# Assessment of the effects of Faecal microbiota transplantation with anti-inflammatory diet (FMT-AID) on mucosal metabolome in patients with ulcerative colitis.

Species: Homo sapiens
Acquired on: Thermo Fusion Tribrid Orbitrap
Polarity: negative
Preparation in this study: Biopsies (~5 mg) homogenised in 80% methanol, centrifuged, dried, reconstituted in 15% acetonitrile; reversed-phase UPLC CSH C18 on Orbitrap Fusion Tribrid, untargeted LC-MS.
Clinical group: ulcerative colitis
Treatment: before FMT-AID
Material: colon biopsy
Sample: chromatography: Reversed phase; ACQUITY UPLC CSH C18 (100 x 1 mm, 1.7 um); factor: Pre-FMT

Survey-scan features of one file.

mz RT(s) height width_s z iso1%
151.0593 411 9.6e3 39 - -
295.9711 411 7.2e3 18 - -
173.0931 411 7.0e3 16 - -
434.1306 413 1.1e5 50 - -
90.9935 413 2.7e4 7 - -
194.0760 413 2.0e4 41 - -
416.1499 413 1.4e4 9 - -
221.0104 413 1.3e4 183 - -
85.0293 413 7.7e3 23 - -
173.1183 413 7.6e3 16 - -
301.0185 413 7.5e3 28 - -
221.0456 415 4.0e4 7 - -
385.2459 415 3.4e4 11 - -
243.1715 415 2.6e4 11 - -
438.5667 415 1.5e4 128 - -
630.3109 415 1.5e4 9 - -
543.2786 415 1.5e4 7 - -
276.9685 415 1.2e4 37 - -
289.1407 415 1.1e4 7 - -
215.0925 415 1.1e4 94 - -
381.2146 415 9.2e3 9 - -
340.2243 415 8.9e3 12 - -
229.1195 415 8.9e3 11 - -
588.2161 415 7.9e3 18 - -
248.9714 415 6.9e3 12 - -
250.0722 416 2.3e4 16 - -
194.0173 416 1.9e4 12 - -
203.0925 416 1.6e4 9 - -
89.0154 416 1.4e4 18 - -
243.1239 416 1.2e4 9 - -
486.2570 416 8.1e3 9 - -
166.0146 416 6.4e3 20 - -
174.9814 416 6.4e3 14 - -
344.1829 418 2.5e4 16 - -
89.0335 418 1.5e4 41 - -
301.0230 418 1.2e4 48 - -
116.9423 418 7.3e3 23 - -
139.0399 418 6.9e3 27 - -
154.0145 420 2.1e4 27 - -
652.2954 420 1.9e4 9 - -
431.0961 420 1.6e4 9 - -
433.1730 420 1.2e4 7 - -
174.9605 420 7.8e3 27 - -
159.1026 420 6.7e3 25 - -
337.0931 422 1.2e5 14 1 18
348.0363 422 3.5e4 78 - -
597.2720 422 2.9e4 9 2 62
316.1880 422 2.1e4 11 - -
242.0130 422 1.1e4 84 - -
211.9180 422 1.0e4 107 - -
349.9067 422 9.5e3 39 - -
306.9192 422 7.5e3 30 - -
73.0293 422 6.4e3 37 - -
394.1621 424 1.2e5 11 1 21
630.2633 424 2.4e4 11 - -
358.1986 424 2.4e4 9 - -
417.2357 424 2.1e4 9 - -
267.0876 424 1.6e4 9 - -
300.1355 424 1.5e4 21 - -
401.1091 424 1.4e4 16 - -
155.0349 424 1.3e4 39 - -
452.9230 424 1.0e4 92 - -
249.0518 424 9.3e3 25 - -
363.1197 425 4.4e4 9 - -
91.0129 425 4.3e4 18 - -
300.0151 425 4.3e4 68 - -
258.0444 425 2.0e4 57 - -
306.9377 425 1.4e4 114 - -
377.1832 425 1.1e4 7 - -
139.0035 425 8.0e3 64 - -
131.9474 425 6.8e3 16 - -
544.2781 425 6.4e3 7 - -
330.2037 427 3.5e4 11 - -
241.0654 427 3.4e4 14 - -
233.0068 427 1.6e4 23 - -
615.3477 427 1.4e4 7 - -
200.9863 427 7.5e3 23 - -
209.0456 429 1.9e4 12 - -
401.2408 429 1.6e4 7 - -
193.0142 429 1.5e4 57 - -
342.0598 429 1.1e4 197 - -
320.0303 429 8.7e3 23 - -
447.0540 429 8.2e3 14 - -
364.0676 429 6.5e3 21 - -
158.0822 431 8.7e4 14 - -
421.1368 431 3.6e4 7 - -
586.2518 431 3.4e4 7 - -
564.7364 431 3.3e4 7 - -
275.0392 431 1.7e4 43 - -
731.8326 431 1.2e4 27 2 91
681.2359 431 8.1e3 9 - -
458.0778 431 6.8e3 9 - -
150.9828 431 6.3e3 11 - -
659.2536 432 6.0e4 23 1 33
112.9990 432 1.9e4 43 - -
367.1037 432 1.5e4 11 - -
340.0077 432 1.0e4 34 - -
190.0509 432 7.4e3 16 - -
188.0353 432 7.1e3 11 - -
418.0970 432 7.0e3 25 - -
